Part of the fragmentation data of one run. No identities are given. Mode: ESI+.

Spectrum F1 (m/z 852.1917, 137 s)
strong (>30%): 231.170
medium (5-30%): 86.093 185.165 229.153 232.172 622.029 623.038
weak (<5%): 138.062 292.105 367.713

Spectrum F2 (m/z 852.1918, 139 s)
strong (>30%): 231.170
medium (5-30%): 86.097 185.160 204.088 229.154 230.162 232.171 622.036
weak (<5%): 245.073 623.020

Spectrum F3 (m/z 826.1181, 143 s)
strong (>30%): 188.071 205.097 622.032
medium (5-30%): 189.074 204.083 623.048
weak (<5%): 138.056 170.058 206.097 500.230

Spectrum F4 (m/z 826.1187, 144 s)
strong (>30%): 188.072 622.032
medium (5-30%): 189.077 205.099 206.103 623.031
weak (<5%): 146.063 204.088 621.927 624.035

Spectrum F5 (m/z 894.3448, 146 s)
strong (>30%): 894.348
medium (5-30%): 138.060 186.071 258.098 281.077 366.134 454.136 499.208 638.371 730.231

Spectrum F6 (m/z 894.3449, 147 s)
strong (>30%): 894.344
medium (5-30%): 204.075 205.093 366.152
weak (<5%): 315.163 352.116 454.922 471.323 538.252 676.324

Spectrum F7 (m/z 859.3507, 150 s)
strong (>30%): 163.060 173.093 204.087 366.143 704.359
medium (5-30%): 274.090 325.114 367.146 528.187 705.351

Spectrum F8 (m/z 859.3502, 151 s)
strong (>30%): 163.060 204.086 366.138 704.346
medium (5-30%): 173.093 325.116 528.186 532.254 690.243 705.350

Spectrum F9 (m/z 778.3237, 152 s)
strong (>30%): 173.093 204.087 704.350
medium (5-30%): 138.052 163.063 168.064 274.142 366.138 501.272 532.255

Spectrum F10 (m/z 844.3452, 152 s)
strong (>30%): 163.061 204.087 366.140 704.345 705.361
medium (5-30%): 145.049 173.093 205.088 295.099 325.113

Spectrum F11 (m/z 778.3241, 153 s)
strong (>30%): 163.061 204.088 704.345
medium (5-30%): 145.049 168.066 173.094 186.078 274.138 366.139 532.267

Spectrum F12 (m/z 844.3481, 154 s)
strong (>30%): 204.087 366.138 704.342
medium (5-30%): 163.058 173.094 186.079 205.091 295.098 367.141 705.351

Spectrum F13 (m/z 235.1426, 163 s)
strong (>30%): 110.072
medium (5-30%): 95.056 111.077 129.101 158.094 164.121 175.117 176.119 178.131 223.155

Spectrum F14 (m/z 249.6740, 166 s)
strong (>30%): 175.119
medium (5-30%): 86.094 110.069 112.086 116.071 120.079 140.083 158.094 185.107 212.138

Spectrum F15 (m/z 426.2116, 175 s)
strong (>30%): 177.055 217.080 244.165 343.165
medium (5-30%): 147.114 181.064 216.123 237.127 265.119 344.172

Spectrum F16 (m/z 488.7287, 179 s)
strong (>30%): 120.081 276.134 343.207
medium (5-30%): 121.083 177.103 191.118 205.098 255.145 272.171 458.235

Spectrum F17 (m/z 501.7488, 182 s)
strong (>30%): 217.082 245.077
medium (5-30%): 102.053 136.074 175.118 181.064 199.073 215.138 232.143 246.078

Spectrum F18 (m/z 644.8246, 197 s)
strong (>30%): 214.118 285.156
medium (5-30%): 232.139 316.116 400.183 430.158 512.196 529.223 602.331 628.294

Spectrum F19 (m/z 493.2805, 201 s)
strong (>30%): 155.118 265.086 493.278
medium (5-30%): 119.049 120.058 214.192 229.201 251.069 266.089 464.253

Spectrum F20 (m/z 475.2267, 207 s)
strong (>30%): 136.076 253.130 265.118
medium (5-30%): 137.079 156.076 213.126 235.120 254.134 292.127 293.114

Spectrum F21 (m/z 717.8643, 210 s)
strong (>30%): 186.087
medium (5-30%): 162.051 187.093 208.061 234.137 299.170 352.102 450.216 568.780 569.282

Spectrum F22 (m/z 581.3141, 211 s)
strong (>30%): 215.139 243.135 563.286
medium (5-30%): 173.093 197.128 308.161 326.171 379.198 397.208 564.289

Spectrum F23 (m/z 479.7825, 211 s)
strong (>30%): 185.165
medium (5-30%): 120.078 129.100 187.143 197.128 213.091 213.158 215.141 444.212 447.255

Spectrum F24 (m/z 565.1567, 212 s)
strong (>30%): 177.053 379.082 391.078 409.089
medium (5-30%): 136.078 213.121 265.155 337.067 427.104 511.127

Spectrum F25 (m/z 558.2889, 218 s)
strong (>30%): 162.055 190.050 208.060
medium (5-30%): 120.078 215.143 270.078 316.082 352.099 555.318 556.317

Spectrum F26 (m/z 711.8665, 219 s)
strong (>30%): 229.155
medium (5-30%): 185.164 208.062 213.160 230.158
weak (<5%): 203.122 207.063 231.115 328.188 472.248

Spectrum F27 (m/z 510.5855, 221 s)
strong (>30%): 136.077 175.119 201.088 304.162 417.243 488.285
medium (5-30%): 110.070 258.107 287.135 493.245

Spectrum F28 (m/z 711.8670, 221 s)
strong (>30%): 229.155
medium (5-30%): 185.165 190.050 208.061 213.162 230.160 328.190 334.097 352.102
weak (<5%): 353.106

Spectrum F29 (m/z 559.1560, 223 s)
strong (>30%): 162.055
medium (5-30%): 120.079 136.075 163.061 177.054 190.049 191.056 208.062 209.061 262.068

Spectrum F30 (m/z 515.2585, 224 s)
strong (>30%): 251.120
medium (5-30%): 104.053 120.082 191.117 206.100 215.141 252.124 279.116 282.144 446.261

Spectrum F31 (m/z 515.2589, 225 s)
strong (>30%): 251.122 446.260
medium (5-30%): 104.053 120.079 206.101 219.115 248.164 252.122 279.117 447.263

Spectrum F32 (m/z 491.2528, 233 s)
strong (>30%): 120.082 138.056 146.061 166.050 183.146 217.132 229.155 235.105 245.128
medium (5-30%): 177.055

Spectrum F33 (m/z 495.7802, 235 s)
strong (>30%): 177.055 229.155 234.110 322.211 481.231
medium (5-30%): 136.075 147.116 171.111 230.161 323.219

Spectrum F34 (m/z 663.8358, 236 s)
strong (>30%): 229.154
medium (5-30%): 203.117 205.122 207.065 213.125 215.136 231.113 263.142 340.189 399.175

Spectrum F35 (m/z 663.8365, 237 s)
strong (>30%): 203.120 229.156
medium (5-30%): 207.069 213.164 215.141 230.162 235.102 263.141 360.226 661.380

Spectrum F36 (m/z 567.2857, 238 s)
strong (>30%): 136.076 235.119 265.119 293.115 437.251
medium (5-30%): 137.078 266.120 340.199 350.136 438.255

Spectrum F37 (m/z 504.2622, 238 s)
strong (>30%): 331.082
medium (5-30%): 146.064 195.086 197.128 207.068 213.161 226.098 241.152 260.194 263.141

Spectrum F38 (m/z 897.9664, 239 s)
strong (>30%): 229.155
medium (5-30%): 149.063 187.104 207.066 209.080 213.125 230.159 334.096 352.097 896.452

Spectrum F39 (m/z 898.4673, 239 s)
strong (>30%): 229.156
medium (5-30%): 174.060 207.064 230.157 336.109 352.086 543.153 559.154 667.174 669.192

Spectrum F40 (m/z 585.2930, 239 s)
strong (>30%): 166.050 585.292
medium (5-30%): 181.098 213.125 249.157 263.133 295.164 323.161 451.235 541.272

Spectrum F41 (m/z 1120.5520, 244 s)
strong (>30%): 628.336 1120.549
medium (5-30%): 207.062 334.096 629.336 651.353 742.413 890.397 891.381 989.452

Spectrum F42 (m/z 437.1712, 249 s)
strong (>30%): 378.100
medium (5-30%): 110.074 147.045 175.125 306.050 348.086 349.077 366.098 379.104 420.148

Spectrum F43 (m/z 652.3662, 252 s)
strong (>30%): 185.165 213.159 229.154 314.209 369.182 387.193 452.255 482.268 567.321 597.329

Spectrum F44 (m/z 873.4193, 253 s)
strong (>30%): 388.098 501.182 572.219 643.256
medium (5-30%): 373.244 473.187 502.191 573.220 644.260 756.340

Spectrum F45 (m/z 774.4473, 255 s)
strong (>30%): 480.279
medium (5-30%): 229.158 462.265 463.271 481.281 482.282 498.285 499.290 516.295 546.294

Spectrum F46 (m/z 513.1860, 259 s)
strong (>30%): 145.028 177.055
medium (5-30%): 126.022 146.032 178.058 213.161 337.254 462.268
weak (<5%): 208.062 227.141

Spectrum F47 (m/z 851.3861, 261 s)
strong (>30%): 177.055 235.143 265.154 411.192 441.204
medium (5-30%): 178.060 266.158 291.133 412.193 442.202

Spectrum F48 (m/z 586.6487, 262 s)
strong (>30%): 185.164 207.065 213.160
medium (5-30%): 120.081 147.114 173.094 186.168 187.145 229.155 263.138

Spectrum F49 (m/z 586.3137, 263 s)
strong (>30%): 120.082 185.165 207.064 213.158
medium (5-30%): 86.097 129.100 145.098 177.051 186.171 261.162

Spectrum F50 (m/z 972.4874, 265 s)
strong (>30%): 643.256 756.345
medium (5-30%): 177.056 388.099 501.185 572.228 573.227 644.269 757.336 855.412

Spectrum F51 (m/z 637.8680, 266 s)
strong (>30%): 199.179 227.175 326.245
medium (5-30%): 86.096 199.144 200.182 228.179 263.141 327.249 425.310

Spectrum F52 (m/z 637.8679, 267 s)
strong (>30%): 199.180 227.175 326.245
medium (5-30%): 171.149 199.146 200.184 213.162 228.179 327.248 425.314

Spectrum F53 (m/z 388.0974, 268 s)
strong (>30%): 228.046
medium (5-30%): 120.084 130.065 144.082 147.042 148.047 182.027 228.011 229.055 230.060

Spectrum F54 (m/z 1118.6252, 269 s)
strong (>30%): 531.254 1118.612
medium (5-30%): 178.058 207.068 208.073 300.092 352.100 385.193 532.263 694.325

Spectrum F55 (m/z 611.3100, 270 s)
strong (>30%): 173.130
medium (5-30%): 120.085 129.100 136.078 147.114 187.101 201.124 202.127 260.195 263.141

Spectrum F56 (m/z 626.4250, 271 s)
strong (>30%): 623.037 624.035 626.416
medium (5-30%): 165.089 177.054 191.073 199.182 227.170 399.261 541.010

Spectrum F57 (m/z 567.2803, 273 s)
strong (>30%): 261.119
medium (5-30%): 120.081 177.054 177.129 191.055 192.067 197.106 231.109 259.104 262.120

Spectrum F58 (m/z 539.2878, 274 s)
strong (>30%): 148.002
medium (5-30%): 150.000 274.145 395.259 396.257 413.261 414.262 484.250 502.266 520.269

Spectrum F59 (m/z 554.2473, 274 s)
strong (>30%): 554.246
medium (5-30%): 110.069 136.074 148.008 177.054 215.140 277.161 295.177 301.177 536.211

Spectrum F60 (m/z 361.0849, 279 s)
strong (>30%): 228.050
medium (5-30%): 166.066 169.100 182.046 182.060 194.058 197.082 229.051 230.038
weak (<5%): 141.069

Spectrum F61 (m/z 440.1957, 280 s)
strong (>30%): 177.055
medium (5-30%): 110.072 145.028 146.032 178.057 201.055 265.153 319.193
weak (<5%): 147.046 256.063

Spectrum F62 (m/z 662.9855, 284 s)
strong (>30%): 230.114
medium (5-30%): 119.083 120.081 177.054 195.079 202.120 212.110 229.149 231.122 294.182

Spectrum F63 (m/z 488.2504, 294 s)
strong (>30%): 277.181
medium (5-30%): 110.073 120.081 123.046 147.047 149.130 205.161 249.186 278.182 301.177

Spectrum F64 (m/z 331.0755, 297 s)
strong (>30%): 228.049
medium (5-30%): 166.066 167.072 173.038 182.058 194.055 229.052 230.046
weak (<5%): 184.071 200.050

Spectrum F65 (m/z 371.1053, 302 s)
strong (>30%): 228.048
medium (5-30%): 143.086 182.063 229.048 230.044
weak (<5%): 81.068 145.033 166.065 207.066 219.143

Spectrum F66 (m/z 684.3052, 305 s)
strong (>30%): 126.021 151.074 191.105 358.205 508.269
medium (5-30%): 149.130 177.090 205.121 234.078 245.185

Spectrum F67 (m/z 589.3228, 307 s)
strong (>30%): 220.097
medium (5-30%): 176.107 187.108 218.155 221.101 222.061 229.152 267.174 317.148 333.186

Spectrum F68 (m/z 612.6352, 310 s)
strong (>30%): 177.054 437.171
medium (5-30%): 145.027 178.059 229.153 237.120 265.112 359.199 438.177 463.149

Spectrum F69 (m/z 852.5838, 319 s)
strong (>30%): 361.286 379.295
medium (5-30%): 177.056 229.155 359.235 362.290 365.316 379.240 380.299 496.281

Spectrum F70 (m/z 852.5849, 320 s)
strong (>30%): 361.287 379.294 380.301
medium (5-30%): 147.044 177.054 190.054 229.158 362.290 365.315 496.275

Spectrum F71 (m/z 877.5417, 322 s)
strong (>30%): 379.295
medium (5-30%): 177.053 361.286 380.300
weak (<5%): 207.066 229.122 230.163 265.160 365.317 557.159

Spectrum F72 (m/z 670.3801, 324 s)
strong (>30%): 333.245 494.347 495.350
medium (5-30%): 120.079 123.043 177.055 334.245 435.275 436.273 496.349

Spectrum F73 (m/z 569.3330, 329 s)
strong (>30%): 200.108 313.193
medium (5-30%): 151.110 157.131 201.114 228.112 229.154 314.192 332.092 341.186

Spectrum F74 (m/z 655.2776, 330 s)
strong (>30%): 655.279
medium (5-30%): 86.093 120.082 129.102 152.100 159.117 171.108 173.128 229.115 486.289

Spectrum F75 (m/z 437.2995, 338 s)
strong (>30%): 204.174 267.209 276.197
medium (5-30%): 84.082 110.068 130.085 138.127 148.107 222.185 277.202

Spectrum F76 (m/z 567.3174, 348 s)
strong (>30%): 198.091 226.087
medium (5-30%): 151.075 177.132 179.113 199.094 226.048 227.089 339.173 340.183

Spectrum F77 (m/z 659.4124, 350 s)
strong (>30%): 659.411
medium (5-30%): 129.102 149.091 157.110 165.088 177.053 481.313 494.253 566.216 656.408

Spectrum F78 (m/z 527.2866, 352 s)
strong (>30%): 123.043 147.046 333.243
medium (5-30%): 123.115 148.046 163.077 305.246 334.241 399.248 409.258

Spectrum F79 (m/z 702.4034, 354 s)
strong (>30%): 184.072 333.181
medium (5-30%): 116.069 229.151 287.172 334.182 474.256 523.377
weak (<5%): 334.143 409.270

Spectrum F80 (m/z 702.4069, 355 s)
strong (>30%): 184.074 333.182
medium (5-30%): 229.158 287.175 334.183 446.264 474.261
weak (<5%): 116.074 315.170 587.349

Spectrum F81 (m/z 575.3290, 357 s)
strong (>30%): 271.179 299.175
medium (5-30%): 124.111 172.117 206.102 229.154 272.180 300.178 319.183 399.247

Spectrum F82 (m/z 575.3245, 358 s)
strong (>30%): 271.181 299.178
medium (5-30%): 172.115 206.102 229.155 272.186 300.177 319.182 399.248 412.263

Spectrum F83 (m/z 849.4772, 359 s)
strong (>30%): 119.088 415.213 437.195
medium (5-30%): 120.089 281.139 282.145 416.220 417.216 438.200 480.247

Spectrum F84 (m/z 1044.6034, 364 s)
strong (>30%): 468.309
medium (5-30%): 104.106 184.070 306.280 469.309 470.318 490.288 491.301 548.290
weak (<5%): 476.269

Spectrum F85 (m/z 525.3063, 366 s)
strong (>30%): 184.074 269.163
medium (5-30%): 116.067 185.077 270.163 297.159 298.167
weak (<5%): 104.105 155.014 199.101

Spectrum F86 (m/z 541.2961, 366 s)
strong (>30%): 184.073
medium (5-30%): 123.044 130.063 137.062 147.042 185.079 319.263 347.257 481.232
weak (<5%): 86.099

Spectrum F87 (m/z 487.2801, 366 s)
strong (>30%): 104.108 431.219
medium (5-30%): 105.111 146.981 169.100 183.148 285.241 312.262 354.237 432.214

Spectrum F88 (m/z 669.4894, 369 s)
strong (>30%): 669.491
weak (<5%): 126.017 153.053 157.097 165.089 187.107 215.139 293.212 355.254 622.011

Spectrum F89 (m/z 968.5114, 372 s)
strong (>30%): 968.516
medium (5-30%): 184.073 452.274 494.319 516.311 518.322 853.457
weak (<5%): 193.081 517.313 924.507

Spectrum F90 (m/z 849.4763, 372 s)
strong (>30%): 480.251
medium (5-30%): 229.158 287.175 315.171 412.226 456.253 481.250 525.311 621.324 734.405

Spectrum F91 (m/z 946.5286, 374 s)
strong (>30%): 229.154 263.139 315.172 412.224 462.240 494.327 569.336 577.299 716.405 831.473

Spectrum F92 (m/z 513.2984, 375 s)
strong (>30%): 104.108 457.234
medium (5-30%): 146.982 311.256 458.234 476.308
weak (<5%): 86.095 240.100

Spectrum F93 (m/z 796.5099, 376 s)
strong (>30%): 104.107 457.236 516.307 517.314
medium (5-30%): 184.080 458.241 516.246 518.315
weak (<5%): 86.099 105.113

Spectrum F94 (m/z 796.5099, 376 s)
strong (>30%): 457.232 516.307
medium (5-30%): 104.107 184.069 517.310 518.319
weak (<5%): 145.098 173.115 177.040 458.233

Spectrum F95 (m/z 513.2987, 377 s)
strong (>30%): 104.107 457.231
medium (5-30%): 146.980 338.274 458.242
weak (<5%): 86.098 175.118 321.278 457.139 476.312

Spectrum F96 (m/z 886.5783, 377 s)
strong (>30%): 516.307 517.306
medium (5-30%): 104.108 184.075 457.230
weak (<5%): 213.131 253.263 320.875 494.313 518.319

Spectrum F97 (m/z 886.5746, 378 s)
strong (>30%): 516.305
medium (5-30%): 98.984 104.108 184.073 215.144 386.231 457.231 517.309 518.311 856.878

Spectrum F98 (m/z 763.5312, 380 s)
strong (>30%): 184.073 393.260
medium (5-30%): 391.246 392.248 394.266 395.270
weak (<5%): 104.106 185.078 188.095 516.308

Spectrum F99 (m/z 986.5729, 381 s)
strong (>30%): 337.272 478.292 482.327
medium (5-30%): 184.072 338.272 339.286 460.288 479.299 482.276 504.311

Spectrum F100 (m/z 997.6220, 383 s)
strong (>30%): 184.074 520.343 521.345
medium (5-30%): 104.106 478.295 482.333 494.328 500.273 504.307 522.343

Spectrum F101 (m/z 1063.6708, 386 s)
strong (>30%): 104.107 520.341 521.343 542.323 544.339
medium (5-30%): 184.074 543.324 545.345 1061.648 1063.673

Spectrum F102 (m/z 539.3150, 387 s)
strong (>30%): 104.107 483.248
medium (5-30%): 146.983 484.254
weak (<5%): 86.095 337.279 502.339

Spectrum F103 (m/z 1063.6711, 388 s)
strong (>30%): 104.108 520.339 542.322 544.340
medium (5-30%): 184.074 521.341 543.324 545.342 1061.668 1063.677

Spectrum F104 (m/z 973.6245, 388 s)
strong (>30%): 520.342 521.342
medium (5-30%): 104.107 184.074
weak (<5%): 502.324 520.227 522.349 542.336

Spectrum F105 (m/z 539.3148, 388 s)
strong (>30%): 104.106 483.245
medium (5-30%): 146.982 337.272 484.247
weak (<5%): 184.073 333.244 347.289 359.250 365.302

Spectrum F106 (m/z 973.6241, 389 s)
strong (>30%): 520.339 521.342
medium (5-30%): 104.106 184.073 522.342
weak (<5%): 313.276 502.328 542.317

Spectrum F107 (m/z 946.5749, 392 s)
strong (>30%): 184.074 462.297 463.301 496.339
medium (5-30%): 198.059 216.068 290.283 308.290 464.222
weak (<5%): 464.303

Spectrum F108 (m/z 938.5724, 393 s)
strong (>30%): 313.272 454.293
medium (5-30%): 314.277 393.238 436.283 437.285 455.296 476.274
weak (<5%): 184.073 518.317

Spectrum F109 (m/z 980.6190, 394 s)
strong (>30%): 184.074 454.292 496.340
medium (5-30%): 185.077 313.272 436.281 455.299 497.343
weak (<5%): 498.344 518.318

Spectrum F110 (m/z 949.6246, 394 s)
strong (>30%): 184.073 496.339
medium (5-30%): 185.077 497.342 498.343
weak (<5%): 478.329

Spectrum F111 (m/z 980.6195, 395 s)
strong (>30%): 184.074 454.294 496.343
medium (5-30%): 185.077 313.270 314.279 436.284 455.298 497.342 518.332

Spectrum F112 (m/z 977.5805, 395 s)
strong (>30%): 184.072 454.295 496.340
medium (5-30%): 185.077 313.276 436.280 455.293 497.343 520.334 521.364

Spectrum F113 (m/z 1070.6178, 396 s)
strong (>30%): 454.291
medium (5-30%): 313.273 393.240 436.284 455.297 496.340 518.323
weak (<5%): 184.072 314.281 437.292

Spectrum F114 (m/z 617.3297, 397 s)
strong (>30%): 151.074 175.078 191.107 217.086 291.086
medium (5-30%): 176.080 205.124 247.094 255.104 273.080

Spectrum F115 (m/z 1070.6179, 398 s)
strong (>30%): 454.293 496.342
medium (5-30%): 184.071 313.275 436.284 455.305 480.300 497.314 497.350 518.320

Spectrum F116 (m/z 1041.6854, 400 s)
strong (>30%): 496.339 546.355 1041.689
medium (5-30%): 104.106 184.074 497.343 498.346 547.360 548.367
weak (<5%): 518.318

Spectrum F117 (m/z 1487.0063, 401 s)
strong (>30%): 991.675 992.677 1487.012
medium (5-30%): 496.338 497.340 993.685
weak (<5%): 498.348 975.635 976.630 994.686

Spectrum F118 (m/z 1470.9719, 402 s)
strong (>30%): 991.676 992.681
medium (5-30%): 496.339 497.341 993.684
weak (<5%): 991.445 991.530 992.541 994.692

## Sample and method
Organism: Mus musculus
Acquired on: maXis
Preparation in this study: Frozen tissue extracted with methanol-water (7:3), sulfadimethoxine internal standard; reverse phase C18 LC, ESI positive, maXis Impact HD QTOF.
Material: colon
Method: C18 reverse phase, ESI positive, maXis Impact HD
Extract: methanol-water (7:3)
Background: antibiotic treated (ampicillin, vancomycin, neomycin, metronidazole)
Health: healthy
Treatment: gavage of phenylalanocholic, leucocholic and tyrosocholic acid mix
Title: Antibiotic Mice All Tissue
Repository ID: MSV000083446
